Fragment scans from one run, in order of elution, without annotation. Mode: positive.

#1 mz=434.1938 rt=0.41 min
# abundant (>30%)
127.088, 169.097, 183.111, 201.068, 323.156, 392.176, 416.176
# less abundant (5-30%)
112.038, 146.027, 150.002, 159.060, 170.094, 175.088, 183.059, 196.084, 203.068, 215.090, 231.132, 239.190, 240.167, 266.099, 272.141, 304.117, 306.127, 368.225, 371.225, 374.167, 417.163

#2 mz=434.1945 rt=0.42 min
# abundant (>30%)
169.097, 434.189
# less abundant (5-30%)
86.060, 112.039, 112.073, 127.086, 150.004, 151.085, 159.060, 172.144, 173.087, 180.121, 183.113, 193.046, 201.068, 235.061, 257.196, 270.090, 289.171, 304.116, 306.133, 323.159, 324.157, 374.170, 375.150, 392.172, 416.174, 417.164

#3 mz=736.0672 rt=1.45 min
# abundant (>30%)
644.010
# less abundant (5-30%)
115.037, 622.030, 645.019
# low abundance (<5%)
713.978

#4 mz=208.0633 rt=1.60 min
# abundant (>30%)
162.054
# less abundant (5-30%)
84.958, 116.048, 134.059, 140.959, 144.045, 145.047, 149.012, 158.968, 163.063

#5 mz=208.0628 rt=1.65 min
# abundant (>30%)
162.054
# less abundant (5-30%)
84.958, 116.049, 134.060, 144.044, 148.040, 163.057
# low abundance (<5%)
132.927, 156.974, 176.979

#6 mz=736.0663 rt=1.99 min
# abundant (>30%)
644.010
# less abundant (5-30%)
115.036, 645.013, 646.015

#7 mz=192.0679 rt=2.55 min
# abundant (>30%)
128.049, 146.060
# less abundant (5-30%)
107.051, 118.064, 129.044, 135.044, 135.065
# low abundance (<5%)
150.089

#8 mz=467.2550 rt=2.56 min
# abundant (>30%)
362.204, 467.249
# less abundant (5-30%)
363.210, 379.271, 423.260, 425.242
# low abundance (<5%)
84.081, 86.097, 169.099, 252.174, 318.217, 380.228, 426.242

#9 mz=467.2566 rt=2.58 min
# abundant (>30%)
467.250
# less abundant (5-30%)
84.084, 128.107, 296.160, 318.220, 362.207, 363.212, 380.223, 383.227, 423.261, 425.239

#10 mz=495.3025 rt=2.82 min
# abundant (>30%)
466.271, 495.296
# less abundant (5-30%)
100.076, 112.110, 155.117, 225.088, 253.085, 421.212, 452.255, 467.274, 478.269
# low abundance (<5%)
84.079, 98.098, 113.114, 129.138, 169.134, 212.175, 229.201, 271.094, 272.101, 324.159, 350.175, 367.164, 368.185, 422.215, 453.262, 468.271, 479.273

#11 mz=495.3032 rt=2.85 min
# abundant (>30%)
466.271, 495.296
# less abundant (5-30%)
100.075, 112.112, 155.118, 225.090, 421.212, 422.217, 452.252, 467.273, 478.270, 479.273
# low abundance (<5%)
84.081, 98.095, 113.070, 129.137, 169.132, 172.145, 212.174, 229.201, 253.084, 271.095, 324.157, 350.177, 351.179, 438.238, 453.261, 468.273

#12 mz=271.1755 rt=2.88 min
# abundant (>30%)
107.048, 112.111, 150.066, 191.069
# less abundant (5-30%)
79.053, 84.081, 84.960, 103.060, 105.070, 108.051, 113.072, 121.065, 129.138, 132.059, 134.069, 135.043, 148.050, 149.057, 155.096, 155.117, 162.916, 163.074, 165.089, 183.037, 206.117, 213.041, 229.043, 250.950

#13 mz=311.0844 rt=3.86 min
# abundant (>30%)
108.044, 156.011, 156.076
# less abundant (5-30%)
92.049, 154.060, 155.067, 157.079, 173.058, 218.022, 230.079, 245.103, 311.080
# low abundance (<5%)
127.050, 141.051, 157.014, 246.105

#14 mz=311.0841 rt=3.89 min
# abundant (>30%)
108.044, 156.011, 156.076
# less abundant (5-30%)
92.049, 154.060, 155.068, 157.079, 173.058, 218.023, 245.103, 311.080
# low abundance (<5%)
109.047, 125.058, 127.050, 141.053, 157.014, 230.079

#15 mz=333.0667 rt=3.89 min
# abundant (>30%)
333.062
# less abundant (5-30%)
145.068, 257.127, 285.122, 312.910
# low abundance (<5%)
131.000, 197.120, 222.937, 229.131

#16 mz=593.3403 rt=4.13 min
# abundant (>30%)
343.165, 344.172
# less abundant (5-30%)
345.175, 468.249, 469.255, 591.317, 593.333
# low abundance (<5%)
346.178, 466.234, 467.241, 470.259

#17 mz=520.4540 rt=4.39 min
# abundant (>30%)
520.447
# less abundant (5-30%)
133.098, 159.116, 185.131, 367.945, 396.323, 414.338, 432.344, 443.211, 449.367, 503.412, 517.336

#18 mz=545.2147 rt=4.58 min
# abundant (>30%)
429.233, 447.244, 527.198, 543.329
# less abundant (5-30%)
299.180, 300.189, 355.265, 393.209, 409.178, 411.220, 427.205, 429.303, 430.230, 430.304, 431.245, 448.245, 465.251, 509.193, 528.202, 542.324, 543.410, 545.213

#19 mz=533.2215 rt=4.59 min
# abundant (>30%)
142.938
# less abundant (5-30%)
413.269, 415.319, 417.238, 418.243, 435.248, 533.215
# low abundance (<5%)
144.933, 145.133, 147.116, 159.118, 160.948, 187.149, 355.262, 399.227, 400.867, 414.268, 416.324, 433.228, 436.247, 447.243, 451.109, 463.233, 465.252, 473.918, 531.328

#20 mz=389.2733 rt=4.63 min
# abundant (>30%)
227.143, 335.234, 353.247, 371.259
# less abundant (5-30%)
107.084, 119.085, 135.118, 143.085, 145.100, 149.097, 157.100, 159.116, 161.096, 173.131, 183.115, 199.144, 209.130, 211.145, 213.163, 223.147, 227.178, 229.155, 259.166, 261.177, 293.190, 317.226, 325.256, 354.249

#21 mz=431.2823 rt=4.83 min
# abundant (>30%)
431.277
# less abundant (5-30%)
145.101, 159.116, 161.130, 271.200, 355.260
# low abundance (<5%)
147.118, 213.167, 337.255

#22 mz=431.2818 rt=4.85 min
# abundant (>30%)
431.276
# less abundant (5-30%)
147.118, 159.118, 161.132, 355.258, 411.219, 429.259
# low abundance (<5%)
135.116, 146.104, 149.131, 207.135, 233.155, 254.208

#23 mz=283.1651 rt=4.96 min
# abundant (>30%)
206.112, 215.118, 224.124
# less abundant (5-30%)
81.068, 93.069, 95.086, 98.975, 105.069, 107.085, 119.084, 133.102, 143.085, 147.116, 157.098, 159.116, 161.132, 173.132, 175.030, 178.101, 187.090, 191.104, 196.094, 197.108, 200.110, 203.103, 233.129, 251.094, 269.105

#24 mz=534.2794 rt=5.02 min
# abundant (>30%)
447.243, 465.255, 483.264
# less abundant (5-30%)
411.224, 429.231, 448.245, 466.254, 481.244, 484.255, 493.245, 511.256
# low abundance (<5%)
144.101, 355.257, 465.017, 482.259

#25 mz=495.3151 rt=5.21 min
# abundant (>30%)
447.242, 453.259, 465.252
# less abundant (5-30%)
355.264, 411.221, 417.238, 429.234, 430.239, 435.244, 448.243, 449.248, 451.241, 466.258, 467.253, 483.262
# low abundance (<5%)
95.051, 393.203, 412.224, 457.255, 471.266, 493.324

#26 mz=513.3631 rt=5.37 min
# abundant (>30%)
431.249, 432.245, 449.255, 465.253, 511.305
# less abundant (5-30%)
413.234, 450.270, 467.276

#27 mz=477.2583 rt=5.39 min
# abundant (>30%)
431.244, 449.257
# less abundant (5-30%)
133.100, 395.226, 396.226, 413.233, 414.236, 432.245, 433.257, 450.262, 451.261, 467.265
# low abundance (<5%)
171.117

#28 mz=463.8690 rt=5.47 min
# abundant (>30%)
394.308, 409.830, 410.332
# less abundant (5-30%)
143.083, 147.116, 154.122, 159.116, 161.131, 199.149, 209.132, 213.164, 233.194, 319.244, 337.251, 354.776, 355.279, 355.784, 356.287, 362.791, 395.310, 408.325, 410.834, 411.337, 418.837, 419.338, 425.357, 427.837, 428.348

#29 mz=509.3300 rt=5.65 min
# abundant (>30%)
447.242, 465.253, 509.325
# less abundant (5-30%)
135.117, 411.221, 413.254, 429.228, 430.240, 431.253, 448.249, 449.257, 466.259, 495.220
# low abundance (<5%)
329.207, 395.224, 432.251, 467.272

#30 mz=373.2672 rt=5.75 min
# abundant (>30%)
145.101, 147.116, 149.134, 159.117, 254.971, 291.944, 294.897, 325.254, 355.260, 356.268

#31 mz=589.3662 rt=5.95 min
# abundant (>30%)
107.085, 125.096, 149.095, 167.106, 185.116
# less abundant (5-30%)
93.069, 99.079, 105.070, 109.064, 113.058, 121.101, 129.054, 131.085, 143.104, 168.111, 186.122, 203.127, 204.129, 273.127, 299.147, 351.216, 352.222, 369.231, 387.244, 545.272, 547.297, 565.303
# low abundance (<5%)
310.953

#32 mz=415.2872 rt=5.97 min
# abundant (>30%)
415.282
# less abundant (5-30%)
357.278, 358.283, 395.224, 413.238
# low abundance (<5%)
95.084, 109.100, 119.084, 123.115, 135.115, 147.116, 149.133, 161.131, 163.146, 167.109, 175.151, 195.137, 201.161, 203.180, 215.180, 221.151, 247.170, 261.185, 275.201, 321.255, 339.268, 359.285, 396.226

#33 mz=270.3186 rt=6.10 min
# abundant (>30%)
186.221, 270.315
# low abundance (<5%)
85.101, 100.113, 102.127, 103.129, 114.126, 132.931, 178.935, 180.928, 184.204, 187.225, 188.919

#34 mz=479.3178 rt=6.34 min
# abundant (>30%)
479.312
# less abundant (5-30%)
136.921

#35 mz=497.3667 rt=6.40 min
# abundant (>30%)
497.360
# less abundant (5-30%)
95.084, 189.164, 495.307
# low abundance (<5%)
111.080, 121.100, 128.951, 133.100, 145.098, 147.111, 161.131, 187.147, 195.172, 219.171, 439.359

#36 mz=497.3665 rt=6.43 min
# abundant (>30%)
495.312
# less abundant (5-30%)
107.084, 152.884, 184.070, 203.178, 457.366

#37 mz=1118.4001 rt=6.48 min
# abundant (>30%)
497.362, 644.012
# less abundant (5-30%)
498.364, 645.009
# low abundance (<5%)
499.368

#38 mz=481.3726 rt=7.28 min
# abundant (>30%)
107.085, 123.116, 135.117, 145.100, 147.115, 161.133, 163.148, 175.147, 189.161, 201.161, 203.179, 215.176, 221.188, 229.192, 247.207, 423.363, 441.371
# less abundant (5-30%)
95.086, 119.085, 121.103, 149.130, 177.163, 217.197, 219.173, 227.179, 233.189, 405.347, 424.363

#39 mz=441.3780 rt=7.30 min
# abundant (>30%)
95.085, 107.085, 109.101, 119.085, 121.100, 133.101, 135.116, 147.116, 149.132, 159.117, 161.132, 163.147, 173.132, 175.147, 177.163, 187.148, 189.163, 201.163, 203.179, 215.179, 229.195, 423.362
# less abundant (5-30%)
145.100, 191.179, 217.195, 219.174, 221.190, 247.205

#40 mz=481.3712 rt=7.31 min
# abundant (>30%)
481.364
# less abundant (5-30%)
95.086, 109.102, 110.104, 119.085, 121.101, 123.118, 145.101, 147.118, 149.133, 159.117, 161.133, 162.138, 163.147, 175.146, 177.165, 189.160, 203.178, 207.176, 215.183, 216.181, 221.191, 229.194, 233.190, 247.202, 423.360, 441.370, 479.312

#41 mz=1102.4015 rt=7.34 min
# abundant (>30%)
481.363, 644.009
# less abundant (5-30%)
482.370, 645.008
# low abundance (<5%)
483.373

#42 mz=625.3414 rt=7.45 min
# abundant (>30%)
622.028
# less abundant (5-30%)
477.989, 540.006, 623.032
# low abundance (<5%)
393.970, 455.987, 475.993, 541.010, 558.015

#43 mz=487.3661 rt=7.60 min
# abundant (>30%)
487.360
# less abundant (5-30%)
319.109, 375.169, 376.175
# low abundance (<5%)
263.044, 431.240

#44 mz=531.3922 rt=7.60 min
# abundant (>30%)
531.388
# less abundant (5-30%)
200.952

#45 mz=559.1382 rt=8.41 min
# abundant (>30%)
559.131
# low abundance (<5%)
90.976

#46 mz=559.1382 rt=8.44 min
# abundant (>30%)
559.131
# low abundance (<5%)
301.211

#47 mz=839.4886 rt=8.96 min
# abundant (>30%)
839.477
# less abundant (5-30%)
479.258, 567.309, 751.428
# low abundance (<5%)
383.161, 568.313, 655.327, 752.428

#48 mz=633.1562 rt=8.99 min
# abundant (>30%)
633.149
# low abundance (<5%)
80.950, 225.061, 300.065, 300.817, 301.059, 355.067, 357.067, 373.100

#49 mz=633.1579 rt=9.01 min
# abundant (>30%)
633.150
# low abundance (<5%)
80.950, 184.889, 299.058, 356.073, 357.065, 361.017, 373.093

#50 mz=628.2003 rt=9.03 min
# abundant (>30%)
223.063, 225.054, 285.009, 299.063, 300.062, 355.069, 356.073, 359.027
# less abundant (5-30%)
224.064, 227.040, 266.997, 281.053, 357.068, 371.098, 625.047

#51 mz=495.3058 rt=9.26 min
# abundant (>30%)
80.947, 184.888

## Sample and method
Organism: Mus musculus
Instrument: maXis
Study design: Tyrosine hydroxylase (TH)-expressing gut-associated neurons in mice were chemogenetically activated with an excitatory DREADD and C21, compared with control virus mice. Fecal samples were collected before and during treatment, and cecal contents at the end, for untargeted metabolomics.
Genotype: TH-Cre
Treatment: control virus (no DREADD) with C21
Time: before C21
Material: feces
MassIVE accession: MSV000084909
